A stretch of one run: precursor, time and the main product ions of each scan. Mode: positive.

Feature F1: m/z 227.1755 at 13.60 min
MZ: 100.1121 227.1757 209.1651 83.0857 203.9398 208.9433 221.9049 209.1359
height: 1.00 0.45 0.29 0.08 0.06 0.05 0.04 0.03

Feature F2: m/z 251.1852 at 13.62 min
MZ: 117.0911 251.1861 175.1333 99.0805 232.9281 115.0755
height: 1.00 0.17 0.11 0.08 0.05 0.04

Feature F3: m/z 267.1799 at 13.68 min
MZ: 117.0909 75.0442 133.0860 115.0755 267.1796 175.1334 93.0546 99.0804 144.9279 151.0959 139.0244
height: 1.00 0.95 0.61 0.27 0.19 0.10 0.06 0.06 0.04 0.04 0.04

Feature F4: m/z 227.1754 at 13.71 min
MZ: 100.1121 227.1757 209.1650 83.0858 203.9387 208.9438 209.1361
height: 1.00 0.45 0.34 0.06 0.05 0.05 0.03

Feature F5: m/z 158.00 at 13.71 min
MZ: 125.0026 106.9920 97.0076 78.9972
height: 1.00 0.47 0.41 0.09

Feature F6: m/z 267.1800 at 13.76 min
MZ: 75.0443 117.0911 133.0861 267.1801 115.0756 175.1330 151.0965 93.0549 91.0389 224.1350 256.9404 76.9544
height: 1.00 0.97 0.61 0.29 0.27 0.11 0.08 0.07 0.07 0.05 0.05 0.05

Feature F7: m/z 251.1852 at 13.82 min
MZ: 117.0910 251.1846 175.1332 232.9291 99.0802
height: 1.00 0.22 0.16 0.05 0.04

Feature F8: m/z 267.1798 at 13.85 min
MZ: 117.0911 75.0443 133.0862 115.0754 267.1802 175.1335 93.0545 99.0805 191.1273 173.1177 97.0649 173.9412 265.0654 92.9919
height: 1.00 0.87 0.64 0.27 0.21 0.10 0.08 0.08 0.07 0.06 0.06 0.05 0.04 0.04

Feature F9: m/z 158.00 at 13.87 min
MZ: 125.0026 106.9919 97.0076 78.9973 111.9683
height: 1.00 0.50 0.42 0.09 0.04

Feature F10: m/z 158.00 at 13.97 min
MZ: 125.0025 106.9919 97.0076 78.9972 111.9685
height: 1.00 0.48 0.41 0.11 0.04

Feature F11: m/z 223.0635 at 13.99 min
MZ: 223.0606 178.1228 84.9601
height: 1.00 0.19 0.12

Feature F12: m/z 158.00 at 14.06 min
MZ: 125.0025 106.9919 97.0076 78.9972 111.9684
height: 1.00 0.47 0.41 0.09 0.04

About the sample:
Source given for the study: environmental samples
MS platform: Q Exactive
Preparation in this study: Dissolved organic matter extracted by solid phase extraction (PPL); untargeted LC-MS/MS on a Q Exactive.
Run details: setting: coral reef incubation experiment; material: coral reef dissolved organic matter (PPL extract); extract: solid phase extraction PPL
Title: Coral reef DOM - REACTOME Hawaii 2017
Tags: Coral, Incubation, Marine DOM
Accession: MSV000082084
